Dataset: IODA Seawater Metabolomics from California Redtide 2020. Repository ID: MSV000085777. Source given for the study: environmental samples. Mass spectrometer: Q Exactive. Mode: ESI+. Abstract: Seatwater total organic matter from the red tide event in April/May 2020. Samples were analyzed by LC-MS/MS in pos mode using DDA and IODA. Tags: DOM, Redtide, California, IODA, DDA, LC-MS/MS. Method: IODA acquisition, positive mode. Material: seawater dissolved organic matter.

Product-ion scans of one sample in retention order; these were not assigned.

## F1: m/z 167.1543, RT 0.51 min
84.960 (999), 102.971 (254), 120.981 (148), 143.997 (65), 152.058 (60), 167.154 (569)

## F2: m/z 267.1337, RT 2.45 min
87.045 (62), 103.039 (62), 105.070 (70), 120.081 (773), 166.086 (999), 221.130 (215), 231.112 (58), 231.138 (61), 249.123 (245), 267.132 (590)

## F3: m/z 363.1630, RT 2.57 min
217.105 (536), 269.114 (42), 345.103 (40), 363.162 (999)

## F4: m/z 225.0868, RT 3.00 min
119.086 (91), 123.081 (93), 161.071 (217), 161.096 (91), 164.071 (118), 165.091 (90), 179.082 (177), 207.077 (391), 208.060 (91), 225.089 (999)

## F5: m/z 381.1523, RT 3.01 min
120.081 (28), 227.106 (26), 282.143 (26), 285.108 (32), 310.174 (34), 345.104 (48), 363.111 (45), 363.148 (47), 364.145 (36), 381.152 (999)

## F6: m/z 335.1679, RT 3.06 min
303.141 (999), 317.111 (107), 317.150 (58), 335.166 (606)

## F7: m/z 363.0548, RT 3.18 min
206.117 (61), 225.123 (114), 269.113 (872), 305.157 (310), 345.107 (74), 363.056 (999)

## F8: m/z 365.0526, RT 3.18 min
225.124 (103), 259.071 (37), 269.113 (826), 287.066 (87), 347.164 (63), 365.052 (999)

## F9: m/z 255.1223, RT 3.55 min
93.070 (190), 107.086 (216), 135.081 (219), 149.096 (229), 177.091 (281), 191.106 (248), 195.101 (232), 219.101 (218), 237.109 (339), 255.120 (999)

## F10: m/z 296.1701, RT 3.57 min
87.045 (345), 89.060 (451), 103.039 (999), 131.070 (275), 133.086 (194), 147.065 (110), 162.103 (180), 175.097 (138), 177.112 (147), 279.145 (234)

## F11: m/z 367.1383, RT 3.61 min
119.086 (98), 145.101 (114), 229.122 (107), 257.119 (134), 285.114 (99), 303.121 (185), 321.134 (103), 331.120 (153), 349.128 (184), 367.136 (999)

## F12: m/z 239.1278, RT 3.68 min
85.029 (263), 89.060 (306), 133.086 (139), 135.081 (141), 137.096 (162), 161.096 (180), 179.106 (204), 197.117 (279), 221.116 (195), 239.126 (999)

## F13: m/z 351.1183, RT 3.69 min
240.087 (82), 241.097 (168), 245.093 (85), 259.108 (220), 277.118 (162), 287.102 (171), 291.097 (94), 305.113 (141), 323.124 (134), 351.117 (999)

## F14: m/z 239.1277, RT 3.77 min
85.029 (298), 89.060 (402), 107.086 (161), 133.086 (153), 137.096 (188), 161.096 (185), 179.107 (247), 197.117 (282), 221.116 (278), 239.126 (999)

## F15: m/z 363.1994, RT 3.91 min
95.050 (18), 109.065 (12), 121.065 (14), 211.112 (11), 271.134 (13), 299.130 (15), 317.142 (16), 345.099 (20), 345.135 (24), 363.199 (999)

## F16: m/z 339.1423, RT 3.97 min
173.096 (67), 177.091 (68), 187.112 (75), 229.123 (76), 257.118 (65), 275.128 (64), 303.124 (106), 321.098 (65), 321.136 (141), 339.142 (999)

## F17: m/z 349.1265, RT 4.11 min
95.050 (76), 109.065 (144), 147.081 (73), 169.087 (128), 170.090 (111), 285.114 (87), 303.125 (75), 331.119 (120), 331.156 (89), 349.127 (999)

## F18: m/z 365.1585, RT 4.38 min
109.065 (72), 301.144 (68), 305.109 (82), 319.156 (59), 329.139 (59), 329.176 (68), 347.114 (96), 347.146 (110), 347.186 (64), 365.158 (999)

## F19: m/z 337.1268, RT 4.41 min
135.081 (80), 150.078 (85), 175.075 (88), 273.113 (126), 273.146 (97), 291.124 (81), 301.144 (113), 319.117 (216), 319.156 (158), 337.126 (999)

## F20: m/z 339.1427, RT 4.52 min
173.096 (119), 229.123 (118), 233.117 (102), 257.116 (127), 275.128 (168), 293.138 (118), 303.123 (129), 321.134 (182), 321.170 (101), 339.141 (999)

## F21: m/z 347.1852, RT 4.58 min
95.050 (244), 157.101 (274), 191.070 (237), 203.107 (238), 283.171 (233), 301.178 (309), 311.166 (271), 329.103 (299), 329.175 (492), 347.188 (999)

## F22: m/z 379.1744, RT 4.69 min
86.097 (94), 107.086 (56), 157.101 (64), 241.123 (64), 287.128 (61), 315.122 (78), 343.154 (65), 361.124 (125), 361.165 (109), 379.173 (999)

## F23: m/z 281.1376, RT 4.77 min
109.065 (98), 157.101 (92), 199.112 (90), 203.107 (89), 207.099 (92), 217.122 (184), 235.133 (89), 245.117 (131), 263.127 (288), 281.136 (999)

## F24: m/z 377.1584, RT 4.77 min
89.060 (79), 95.050 (45), 99.045 (48), 109.065 (65), 135.081 (50), 313.144 (64), 341.099 (48), 359.112 (45), 359.149 (119), 377.158 (999)

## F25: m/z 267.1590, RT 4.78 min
111.081 (115), 119.086 (121), 127.076 (125), 133.101 (108), 135.117 (98), 165.091 (98), 203.143 (124), 231.138 (251), 249.148 (999), 267.157 (661)

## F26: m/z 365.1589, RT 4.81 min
119.086 (118), 163.112 (158), 231.136 (118), 301.143 (144), 329.139 (133), 329.176 (185), 330.101 (139), 347.149 (260), 347.186 (177), 365.158 (999)

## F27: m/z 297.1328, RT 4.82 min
119.086 (207), 191.107 (279), 205.122 (243), 215.107 (278), 232.928 (342), 233.117 (432), 251.128 (291), 261.111 (327), 279.123 (388), 297.131 (999)

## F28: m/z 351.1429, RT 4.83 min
95.050 (125), 109.065 (154), 109.102 (103), 241.122 (93), 287.127 (132), 305.139 (109), 315.123 (120), 333.133 (237), 333.170 (116), 351.142 (999)

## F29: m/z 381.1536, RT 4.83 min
95.050 (159), 119.086 (161), 229.122 (212), 299.128 (206), 317.138 (242), 345.136 (202), 345.169 (250), 363.140 (275), 363.180 (174), 381.150 (999)

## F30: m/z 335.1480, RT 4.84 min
89.060 (172), 105.070 (65), 133.086 (95), 161.096 (64), 271.134 (93), 289.144 (80), 299.129 (64), 317.101 (81), 317.139 (166), 335.147 (999)

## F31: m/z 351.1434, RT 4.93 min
95.050 (112), 109.065 (122), 133.101 (101), 241.122 (101), 287.128 (122), 291.123 (242), 305.137 (116), 333.133 (243), 333.171 (112), 351.142 (999)

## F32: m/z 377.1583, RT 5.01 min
91.055 (42), 109.065 (44), 131.086 (45), 135.081 (50), 313.144 (64), 315.158 (51), 331.155 (52), 341.138 (44), 359.148 (148), 377.157 (999)

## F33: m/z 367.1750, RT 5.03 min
157.101 (133), 173.096 (230), 285.149 (288), 303.123 (149), 303.160 (225), 313.143 (143), 331.154 (310), 349.130 (152), 349.165 (209), 367.173 (999)

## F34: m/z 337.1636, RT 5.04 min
193.084 (99), 231.136 (73), 249.146 (121), 255.138 (72), 273.146 (82), 277.143 (73), 301.144 (104), 319.117 (127), 319.154 (162), 337.163 (999)

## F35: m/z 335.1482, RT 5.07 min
107.086 (72), 109.065 (80), 243.137 (69), 271.133 (105), 275.126 (80), 289.144 (100), 299.130 (70), 317.101 (69), 317.138 (167), 335.147 (999)

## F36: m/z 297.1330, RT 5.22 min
191.107 (394), 205.122 (462), 215.107 (340), 219.102 (266), 232.928 (310), 233.117 (999), 251.127 (837), 261.112 (377), 279.122 (512), 297.132 (889)

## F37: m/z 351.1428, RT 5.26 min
93.070 (137), 95.049 (161), 109.065 (260), 109.102 (149), 165.127 (199), 287.128 (169), 287.164 (132), 333.131 (218), 333.169 (164), 351.141 (999)

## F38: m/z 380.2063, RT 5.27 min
91.055 (574), 105.070 (338), 120.081 (257), 150.092 (327), 158.096 (229), 268.170 (533), 286.180 (261), 344.188 (248), 362.197 (595), 380.211 (999)

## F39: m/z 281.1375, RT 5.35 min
133.101 (141), 161.096 (108), 175.112 (157), 217.123 (231), 221.116 (126), 221.991 (177), 235.133 (220), 245.117 (199), 263.128 (359), 281.137 (999)

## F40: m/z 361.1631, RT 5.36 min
200.094 (77), 227.119 (129), 255.113 (407), 273.123 (999), 283.108 (415), 301.118 (473), 315.132 (121), 333.145 (177), 343.121 (134), 361.162 (520)

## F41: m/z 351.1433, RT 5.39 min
81.071 (151), 95.050 (197), 109.065 (272), 109.102 (208), 165.128 (216), 287.127 (143), 305.138 (172), 333.133 (244), 333.170 (157), 351.141 (999)

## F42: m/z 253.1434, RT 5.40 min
119.086 (351), 133.101 (308), 137.060 (304), 151.075 (318), 175.112 (435), 189.127 (429), 195.102 (455), 217.122 (537), 235.133 (914), 253.142 (999)

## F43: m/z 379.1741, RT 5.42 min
105.070 (68), 109.065 (81), 161.096 (68), 255.139 (69), 297.149 (81), 315.123 (73), 343.155 (100), 361.126 (76), 361.164 (200), 379.173 (999)

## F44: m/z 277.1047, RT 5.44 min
139.039 (51), 157.101 (55), 193.099 (50), 214.066 (73), 215.038 (54), 231.137 (57), 259.097 (62), 259.133 (87), 262.034 (68), 277.105 (999)

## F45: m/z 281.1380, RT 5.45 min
107.086 (126), 161.096 (118), 175.111 (114), 203.107 (145), 217.123 (222), 221.117 (144), 235.132 (251), 245.117 (166), 263.127 (275), 281.136 (999)

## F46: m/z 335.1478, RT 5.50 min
95.086 (71), 109.065 (67), 243.138 (75), 247.132 (67), 271.133 (95), 275.128 (111), 289.143 (107), 317.138 (219), 317.174 (90), 335.147 (999)

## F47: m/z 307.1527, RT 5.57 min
81.071 (67), 109.065 (68), 145.101 (59), 157.122 (125), 201.127 (63), 243.138 (80), 271.133 (64), 289.107 (66), 289.143 (112), 307.152 (999)

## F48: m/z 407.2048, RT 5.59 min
81.070 (79), 95.050 (96), 105.070 (77), 109.065 (102), 119.086 (97), 161.097 (73), 345.167 (83), 389.153 (147), 389.196 (119), 407.205 (999)

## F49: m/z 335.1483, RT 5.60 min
81.071 (69), 95.050 (83), 109.065 (79), 229.123 (80), 271.133 (110), 275.128 (79), 289.144 (118), 317.138 (233), 317.176 (89), 335.147 (999)

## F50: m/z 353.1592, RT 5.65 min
81.071 (207), 191.070 (274), 233.081 (900), 249.109 (388), 275.128 (999), 289.144 (296), 317.139 (665), 335.149 (467), 335.185 (238), 353.156 (804)

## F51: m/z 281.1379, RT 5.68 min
107.086 (104), 109.065 (95), 119.086 (92), 203.107 (91), 217.122 (143), 221.117 (130), 235.133 (128), 245.117 (101), 263.128 (220), 281.137 (999)

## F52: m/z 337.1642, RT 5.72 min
93.070 (118), 109.065 (141), 119.086 (145), 137.060 (173), 175.112 (148), 273.149 (160), 277.143 (158), 301.144 (254), 319.154 (314), 337.163 (999)

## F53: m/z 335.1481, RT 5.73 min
109.065 (98), 119.086 (74), 137.059 (81), 175.113 (69), 247.131 (86), 271.133 (95), 275.128 (86), 289.144 (87), 317.138 (255), 335.147 (999)

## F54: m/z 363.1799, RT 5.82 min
191.070 (256), 219.101 (98), 259.133 (89), 261.148 (141), 285.149 (94), 287.128 (117), 303.159 (582), 327.159 (115), 345.169 (563), 363.178 (999)

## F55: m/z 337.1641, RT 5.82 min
95.050 (155), 109.065 (210), 137.060 (502), 175.112 (275), 193.122 (281), 273.149 (155), 277.143 (290), 301.144 (203), 319.154 (336), 337.163 (999)

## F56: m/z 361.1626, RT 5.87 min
83.050 (67), 95.050 (42), 105.070 (46), 107.086 (47), 109.065 (42), 297.151 (45), 315.160 (43), 317.174 (56), 343.157 (88), 361.163 (999)

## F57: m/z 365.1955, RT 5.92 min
133.101 (199), 149.060 (193), 163.111 (175), 181.123 (302), 191.070 (202), 283.169 (179), 311.164 (279), 329.175 (442), 347.185 (328), 365.194 (999)

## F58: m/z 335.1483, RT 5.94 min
107.086 (88), 109.065 (89), 243.139 (85), 247.132 (121), 271.134 (106), 275.128 (135), 289.144 (186), 317.138 (333), 317.176 (109), 335.147 (999)

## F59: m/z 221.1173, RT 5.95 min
90.977 (313), 119.086 (222), 133.101 (268), 137.096 (374), 161.096 (368), 163.075 (236), 175.112 (349), 179.106 (289), 203.107 (321), 221.116 (999)

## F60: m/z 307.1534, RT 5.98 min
107.086 (96), 109.065 (96), 119.086 (91), 243.137 (103), 261.149 (94), 271.134 (93), 289.107 (123), 289.143 (191), 289.180 (96), 307.152 (999)

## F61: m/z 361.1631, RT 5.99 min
93.070 (37), 95.050 (35), 133.101 (41), 135.081 (37), 145.101 (34), 297.150 (45), 315.159 (52), 317.171 (52), 343.155 (77), 361.162 (999)

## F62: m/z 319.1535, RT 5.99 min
93.070 (87), 107.086 (90), 119.086 (102), 213.128 (89), 255.137 (92), 277.144 (100), 283.133 (84), 301.144 (189), 301.180 (91), 319.152 (999)

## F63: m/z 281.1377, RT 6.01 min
81.070 (209), 109.065 (239), 175.111 (136), 217.123 (173), 221.117 (168), 235.132 (167), 245.118 (152), 263.128 (287), 263.164 (196), 281.137 (999)

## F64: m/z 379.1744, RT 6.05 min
83.050 (92), 107.086 (100), 179.034 (194), 259.096 (160), 301.144 (107), 315.160 (124), 333.170 (162), 343.154 (177), 361.164 (234), 379.172 (999)

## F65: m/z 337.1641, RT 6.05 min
109.065 (259), 119.086 (127), 137.060 (999), 175.112 (580), 193.122 (827), 273.149 (133), 277.143 (167), 301.144 (172), 319.154 (279), 337.162 (589)

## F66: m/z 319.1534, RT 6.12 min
107.086 (90), 119.086 (90), 145.102 (111), 213.127 (94), 255.138 (94), 259.133 (124), 273.149 (119), 277.143 (90), 301.144 (218), 319.152 (999)

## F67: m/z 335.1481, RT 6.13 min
159.117 (87), 167.034 (106), 233.081 (108), 271.133 (112), 275.128 (192), 289.144 (110), 299.165 (100), 317.138 (232), 317.175 (111), 335.147 (999)

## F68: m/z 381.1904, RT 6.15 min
87.045 (259), 181.122 (331), 191.070 (225), 287.128 (220), 299.163 (238), 303.159 (696), 327.159 (251), 345.169 (999), 363.181 (558), 381.188 (892)

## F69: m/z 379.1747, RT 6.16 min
95.050 (104), 105.070 (82), 107.086 (100), 135.080 (107), 145.101 (88), 297.149 (91), 315.160 (130), 343.154 (189), 361.164 (220), 379.172 (999)

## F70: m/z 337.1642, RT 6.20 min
109.065 (297), 137.060 (999), 175.112 (535), 193.122 (815), 273.149 (176), 277.143 (143), 301.144 (193), 319.154 (263), 319.192 (136), 337.163 (893)

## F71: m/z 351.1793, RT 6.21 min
95.050 (163), 107.086 (137), 109.065 (265), 109.102 (207), 145.101 (146), 165.127 (210), 287.164 (130), 291.123 (161), 333.170 (188), 351.178 (999)

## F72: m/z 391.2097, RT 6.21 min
149.023 (999), 167.034 (76), 391.209 (623)

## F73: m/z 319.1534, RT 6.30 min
81.071 (95), 120.045 (193), 121.102 (114), 259.134 (136), 273.149 (108), 277.144 (98), 301.116 (177), 301.145 (161), 301.181 (101), 319.152 (999)

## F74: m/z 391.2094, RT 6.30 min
149.023 (999), 167.034 (75), 391.209 (571)

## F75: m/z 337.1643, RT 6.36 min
81.071 (203), 109.065 (279), 137.060 (470), 149.096 (164), 175.112 (311), 193.122 (359), 273.149 (226), 301.143 (231), 319.154 (317), 337.163 (999)

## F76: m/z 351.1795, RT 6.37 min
95.049 (223), 107.086 (260), 109.065 (287), 109.101 (306), 133.101 (192), 145.101 (190), 165.128 (222), 315.159 (206), 333.169 (399), 351.178 (999)

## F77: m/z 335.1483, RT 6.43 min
95.050 (105), 107.086 (123), 109.065 (116), 123.081 (135), 149.060 (108), 271.169 (113), 275.127 (156), 317.137 (246), 317.175 (173), 335.147 (999)

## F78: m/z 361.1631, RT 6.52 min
105.070 (68), 109.065 (75), 119.086 (64), 145.102 (82), 161.096 (63), 173.096 (66), 301.143 (62), 315.160 (86), 343.154 (180), 361.163 (999)

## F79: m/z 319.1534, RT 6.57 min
93.070 (123), 107.086 (115), 109.065 (116), 255.137 (117), 259.133 (126), 273.149 (139), 277.143 (111), 301.143 (210), 301.179 (147), 319.152 (999)

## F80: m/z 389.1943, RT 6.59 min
93.070 (71), 95.050 (66), 95.086 (74), 107.050 (68), 107.086 (62), 109.065 (58), 161.096 (68), 371.147 (71), 371.187 (102), 389.194 (999)

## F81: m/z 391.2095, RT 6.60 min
149.023 (999), 167.034 (75), 373.203 (47), 391.209 (647)

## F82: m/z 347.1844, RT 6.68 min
107.086 (60), 109.065 (56), 119.086 (63), 133.102 (56), 146.060 (55), 283.169 (74), 311.164 (77), 329.139 (64), 329.175 (142), 347.183 (999)

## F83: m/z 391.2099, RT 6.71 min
149.023 (999), 167.034 (101), 373.203 (40), 391.209 (565)

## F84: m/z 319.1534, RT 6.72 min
105.070 (106), 107.086 (106), 133.101 (114), 135.081 (101), 145.102 (99), 259.133 (120), 273.149 (110), 301.143 (219), 301.180 (152), 319.152 (999)

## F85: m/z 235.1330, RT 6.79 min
105.070 (270), 107.086 (238), 119.086 (290), 123.044 (602), 133.101 (245), 171.117 (230), 175.112 (307), 189.127 (342), 217.122 (294), 235.131 (999)

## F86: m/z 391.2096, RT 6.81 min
149.023 (999), 167.034 (75), 373.199 (59), 391.209 (718)

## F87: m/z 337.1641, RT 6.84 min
81.071 (231), 107.086 (205), 109.065 (224), 119.086 (221), 259.133 (228), 273.149 (296), 277.143 (214), 301.144 (382), 319.155 (371), 337.162 (999)

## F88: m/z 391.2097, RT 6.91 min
149.023 (999), 167.034 (87), 373.200 (48), 391.209 (510)

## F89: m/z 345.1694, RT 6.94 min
219.102 (466), 233.117 (190), 257.153 (158), 259.133 (460), 261.112 (403), 285.148 (371), 287.128 (725), 303.159 (286), 327.159 (192), 345.168 (999)

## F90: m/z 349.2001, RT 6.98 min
81.071 (107), 93.071 (94), 105.070 (97), 107.086 (142), 121.065 (108), 131.086 (98), 135.080 (99), 331.153 (156), 331.190 (189), 349.198 (999)

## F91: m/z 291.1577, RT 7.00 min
93.071 (81), 105.070 (78), 107.086 (79), 121.101 (95), 149.096 (80), 231.138 (99), 233.153 (103), 273.149 (190), 273.185 (94), 291.158 (999)

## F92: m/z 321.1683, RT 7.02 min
93.070 (69), 105.070 (73), 109.065 (93), 121.065 (83), 233.152 (77), 257.154 (78), 275.164 (88), 285.149 (77), 303.159 (214), 321.168 (999)

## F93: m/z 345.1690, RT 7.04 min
119.086 (85), 165.055 (123), 219.101 (98), 259.133 (91), 285.149 (135), 287.128 (191), 299.164 (108), 303.158 (85), 327.159 (179), 345.168 (999)

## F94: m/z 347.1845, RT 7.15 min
81.070 (84), 93.070 (84), 105.070 (78), 107.086 (92), 109.065 (82), 135.081 (141), 283.170 (99), 311.164 (104), 329.175 (197), 347.184 (999)

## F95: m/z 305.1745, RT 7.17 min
81.071 (300), 93.070 (232), 107.086 (298), 109.065 (623), 119.086 (245), 151.075 (654), 263.164 (325), 287.126 (248), 287.164 (436), 305.173 (999)

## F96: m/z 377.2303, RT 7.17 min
81.071 (107), 91.055 (128), 93.070 (108), 95.050 (105), 107.086 (113), 109.065 (136), 119.086 (122), 315.230 (182), 359.184 (130), 377.231 (999)

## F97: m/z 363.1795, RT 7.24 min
93.070 (123), 107.086 (123), 191.070 (189), 285.149 (145), 287.128 (218), 299.164 (160), 303.159 (337), 327.159 (183), 345.169 (571), 363.178 (999)

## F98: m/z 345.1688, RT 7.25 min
135.081 (100), 165.055 (370), 179.071 (88), 207.066 (184), 219.101 (86), 225.075 (127), 287.128 (121), 309.148 (96), 327.159 (136), 345.167 (999)

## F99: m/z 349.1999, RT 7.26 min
93.070 (120), 107.086 (113), 119.086 (105), 131.085 (112), 149.096 (117), 207.101 (112), 313.180 (122), 331.153 (111), 331.191 (223), 349.198 (999)

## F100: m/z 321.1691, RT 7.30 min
95.086 (112), 109.065 (137), 121.102 (101), 133.101 (102), 137.060 (187), 175.111 (100), 257.153 (114), 285.149 (108), 303.159 (228), 321.168 (999)
